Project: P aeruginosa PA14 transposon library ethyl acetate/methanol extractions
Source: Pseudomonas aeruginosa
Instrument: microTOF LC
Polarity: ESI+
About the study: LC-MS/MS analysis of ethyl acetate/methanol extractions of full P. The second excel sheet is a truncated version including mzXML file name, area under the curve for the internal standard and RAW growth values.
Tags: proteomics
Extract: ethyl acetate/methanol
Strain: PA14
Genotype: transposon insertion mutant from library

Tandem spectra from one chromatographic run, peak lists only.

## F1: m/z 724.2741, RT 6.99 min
241.2012	1
361.0470	1
417.1034	1
433.1115	1
439.1898	3
440.2094	1
495.2627	4
496.2609	3
551.3254	4
552.3370	2
607.3964	5
667.2077	2
669.2012	1
683.2319	14
684.2318	5
685.2285	7
685.4376	100
686.0732	1
686.2336	2
686.4376	31

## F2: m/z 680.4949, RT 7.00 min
223.0540	8
250.1526	12
280.1150	7
327.0702	10
333.0688	8
337.1878	6
363.1675	6
383.1438	20
383.2613	6
384.1505	7
403.1113	8
439.2017	77
440.2116	22
441.2128	19
495.2637	100
496.2681	45
509.1789	4
510.1780	7
530.6507	10
551.3267	100
552.3378	22
553.3214	5
554.3439	7
565.2474	6
607.3944	99
608.3854	52
609.3997	20
642.5238	10
643.2914	14
644.2916	13
663.4473	20
664.4452	16

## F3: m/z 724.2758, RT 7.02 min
383.1371	1
439.2025	2
495.2699	6
496.2687	4
551.3278	4
552.3361	1
607.3910	5
608.3881	2
663.4471	3
669.2039	1
683.2361	13
684.2339	6
685.2285	4
685.4374	100
686.4379	28
687.4415	2
703.4512	2

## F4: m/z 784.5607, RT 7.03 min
122.0364	3
122.0977	100
123.0956	20
124.0849	17
125.1074	4
244.1802	6
289.6902	6
495.2722	8
497.2886	5
517.2571	4
551.2936	7
552.3423	3
607.4230	4
608.3901	4
663.5092	3
685.2021	6

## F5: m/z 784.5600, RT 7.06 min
109.1006	5
122.0111	7
122.0993	100
123.0968	25
124.0906	22
283.2599	8
383.1441	5
417.0900	10
439.2020	8
495.2664	26
503.2616	5
552.3430	6
607.3751	11
608.3838	9
663.4530	7

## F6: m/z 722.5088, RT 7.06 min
147.1234	4
242.2117	3
363.1741	4
383.1500	13
383.3313	5
415.1007	4
439.2064	21
439.4869	4
440.2027	8
495.2662	44
496.2616	13
497.2688	3
498.2693	5
499.2800	4
551.3224	23
552.3157	9
578.5080	5
579.5203	5
607.3908	22
607.9311	2
608.3862	7
609.4033	14
663.4557	11
664.4532	4
664.6435	3
666.4934	4
683.2266	5
685.2513	4
685.4353	100
686.4507	8
703.4578	5

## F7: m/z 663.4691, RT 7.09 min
166.8145	1
251.0515	2
252.8611	1
307.1055	2
323.6776	1
327.0831	6
328.0873	2
363.1706	2
368.7583	1
383.1404	36
384.1422	11
418.3400	1
439.2015	52
440.2089	8
441.1987	2
475.5549	1
495.2628	100
496.2690	30
497.2679	5
498.2828	1
551.3254	57
552.3270	24
553.3305	5
569.3450	1
607.3893	25
608.3953	8
609.3911	2

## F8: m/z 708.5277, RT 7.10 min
312.3114	9
327.0787	7
338.3467	9
363.1668	8
383.1392	32
389.3696	5
439.2037	70
440.2099	25
441.2174	7
495.2639	100
495.5055	4
496.2691	45
497.2603	11
551.3205	75
552.3229	47
553.3375	7
607.1229	5
607.3911	73
608.3834	41
609.3866	13
610.4001	7
663.4543	39
664.4588	8
665.4293	10
669.4742	15
687.4608	6
693.5010	8
706.4976	7

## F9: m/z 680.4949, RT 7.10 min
121.1044	4
226.2156	5
327.0761	5
329.1129	5
338.3467	4
339.3447	7
383.1385	30
383.2434	4
384.1490	6
439.2002	40
440.1986	15
441.2107	5
495.2642	100
496.2596	28
497.2704	7
551.3265	47
552.3371	39
553.3384	4
569.1625	8
607.3860	71
608.3882	28
609.3993	9
663.4528	27
664.4586	9
677.4305	5

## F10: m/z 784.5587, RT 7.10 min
122.0991	100
123.1005	15
124.0925	6
270.1760	8
278.1973	6
298.2243	6
434.4364	10
439.1879	6
495.2709	21
495.5830	5
496.2786	7
538.4304	5
551.3279	13
607.4056	10
608.3800	6
663.7964	6
781.5356	7

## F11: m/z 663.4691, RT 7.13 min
105.0709	1
147.1216	2
223.1685	1
251.0478	2
252.0563	1
307.1066	2
327.0789	12
328.0893	5
363.1723	4
383.1406	29
384.1502	4
385.1531	1
439.2046	81
440.2078	19
441.2113	5
486.8402	1
495.2659	100
496.2707	40
497.2883	2
497.7689	1
498.2503	2
514.2611	1
530.1962	2
551.3294	83
551.9056	1
552.3315	30
553.3339	8
554.3387	1
564.7632	2
582.8406	3
595.9630	2
604.1447	1
607.3909	31
608.3939	13
609.3994	2
663.4594	8

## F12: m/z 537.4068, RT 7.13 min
358.3563	100
369.2008	78
488.3181	41
534.7645	33
535.3855	33

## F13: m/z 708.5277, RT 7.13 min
229.1692	5
251.0408	8
268.2631	6
303.1994	5
307.1136	10
326.2641	7
364.1838	6
376.2145	5
383.1395	17
384.1525	6
385.1689	5
439.2070	50
440.2072	14
445.4005	7
492.6519	6
495.2673	100
496.2755	30
497.2725	6
550.8326	3
551.3303	93
552.3397	17
553.3333	5
607.3925	60
608.4040	30
609.4263	7
649.4584	9
663.4531	65
664.4553	22
665.4599	10
666.4506	6
705.5117	3
706.5328	4

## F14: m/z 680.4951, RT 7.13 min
212.0924	5
251.0509	6
261.0769	7
339.3336	8
376.3876	7
383.1418	17
384.1312	12
385.1400	7
439.1993	79
440.2022	24
495.2653	100
496.2692	50
497.2577	5
524.1227	12
551.3281	95
552.3369	29
554.3231	3
607.3916	57
608.3958	16
609.4203	7
663.4478	24
664.4528	12
665.4487	10
672.5477	5
677.4713	5
678.5450	6

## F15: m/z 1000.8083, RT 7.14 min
122.1029	8
251.0509	5
322.3499	8
335.1430	6
336.1680	5
337.2350	5
338.3406	9
339.3121	8
340.2265	6
340.3676	5
341.2810	10
342.2580	4
383.1449	6
406.2791	5
439.2028	13
441.1960	4
494.8614	5
495.2679	85
496.2726	29
497.2559	8
551.3297	60
552.3344	46
553.3475	6
603.3459	6
607.3968	79
608.4038	38
609.4054	13
612.4216	4
663.4568	100
664.4596	39
665.4574	39
686.4547	6

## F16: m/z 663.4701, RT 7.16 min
79.0590	2
146.0893	2
147.1157	3
220.9835	2
251.0495	6
307.1042	3
308.1316	2
311.2204	2
327.0780	9
328.0851	4
363.1748	4
364.1711	1
383.1416	34
384.1421	9
389.9996	1
420.2335	1
439.2015	55
440.2066	17
441.2167	2
489.3039	2
494.6764	2
495.2654	100
496.2659	40
496.5779	2
497.2805	3
514.4917	2
537.3820	1
551.3267	90
552.3290	31
552.7121	2
553.3317	4
554.3380	2
582.8706	3
607.3917	39
608.3943	12
609.3965	5

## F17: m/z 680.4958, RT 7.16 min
189.1602	7
251.0456	5
327.0849	11
328.0812	5
337.1995	6
357.0418	5
383.1381	22
384.1533	9
385.1433	6
392.7486	4
403.2392	5
439.2000	38
440.2035	20
441.2036	5
495.2638	100
496.2707	25
497.2678	10
498.2839	7
551.3270	94
552.3440	18
553.3491	10
607.3912	79
608.3915	48
608.9640	4
609.4135	11
610.3639	4
612.3655	8
661.0746	4
663.4529	40
664.4672	6
665.4412	4
677.4729	3
678.4667	4

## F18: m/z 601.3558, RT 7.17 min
314.2188	81
327.1047	100
598.4389	50

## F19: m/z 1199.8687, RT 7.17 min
537.3974	100
538.3991	34
539.3964	8
540.4005	1
685.4359	15
686.4370	5

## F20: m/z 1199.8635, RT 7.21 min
537.3965	100
538.3983	30
539.3965	9
540.4005	2
685.4349	16
686.4410	5

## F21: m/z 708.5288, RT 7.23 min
307.1071	7
310.3213	9
327.0742	5
376.3251	8
383.1455	9
384.1464	13
439.2003	53
439.3534	4
440.2127	9
495.2666	100
496.1036	3
496.2697	53
497.2688	7
537.3965	6
538.3870	5
551.3196	81
552.3228	19
553.3384	14
607.3844	77
608.4050	25
609.3980	8
663.4570	49
664.4631	15
687.4806	4
705.5240	4
706.4703	7

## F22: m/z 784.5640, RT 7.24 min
118.0864	6
122.0972	100
123.0909	5
124.0899	10
197.9745	6
228.2144	5
260.1606	5
273.1707	3
452.7885	8
473.2788	5
495.2710	6
496.2652	8
537.3937	11
607.3698	4
608.4124	4
609.3876	4
663.4458	3
664.4711	4
777.2307	6

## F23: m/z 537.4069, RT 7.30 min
150.1304	16
207.0352	15
283.2489	16
345.0393	23
363.1722	31
366.2168	17
441.2142	14
497.2780	100
497.4154	19
498.2844	32
499.3792	23
534.4888	18
535.3144	17

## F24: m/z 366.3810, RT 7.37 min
212.2018	20
266.2911	25
284.2933	100
285.3026	76
321.3063	18
364.2656	25

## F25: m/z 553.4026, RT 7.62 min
224.0646	4
260.0688	4
263.1998	11
296.2146	5
303.0220	5
312.1826	5
313.1842	100
314.1869	20
337.9731	4
550.6293	6
553.3964	16

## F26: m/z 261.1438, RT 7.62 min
146.0639	32
147.0725	23
162.0502	14
175.0649	100
176.0616	39
188.0751	19
200.1063	14

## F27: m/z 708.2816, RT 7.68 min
237.1039	5
241.1911	6
255.1065	5
280.1254	6
299.0354	10
301.0320	10
315.0450	17
317.0397	16
333.0576	16
334.0348	6
343.0270	6
383.0929	11
384.0887	7
399.0876	8
415.1060	6
417.1225	8
433.1185	7
434.1228	5
456.1312	5
479.0790	5
499.1738	6
533.2524	5
621.2816	6
635.1692	8
651.2071	27
652.1993	14
653.2009	11
654.2090	5
667.2396	100
668.2437	29
668.7335	10
669.2341	39
670.2374	24
670.5050	6
688.2201	5
708.2800	7

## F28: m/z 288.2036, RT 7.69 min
147.0782	9
159.0695	10
161.0452	8
175.0599	62
176.0611	9
184.0751	10
186.0589	39
187.0620	10
196.0777	8
201.0717	12
226.2160	14
285.3235	14
286.1811	100

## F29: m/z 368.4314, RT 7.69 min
97.1066	97
107.9651	84
185.8956	97
214.0458	100
256.2632	90
284.2908	94
320.1101	71
365.2909	97
366.3881	90

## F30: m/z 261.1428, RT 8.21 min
120.0758	13
147.0755	35
159.0697	12
162.0662	16
175.0653	100
176.0698	13
188.0836	12
258.9492	12

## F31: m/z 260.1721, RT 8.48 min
116.0525	24
133.0731	23
146.0681	30
147.0700	32
174.0430	35
175.0652	100
176.0704	31
186.0530	22
188.0668	66
189.0765	38
190.0866	24
200.1067	31
247.1182	29
258.1488	30
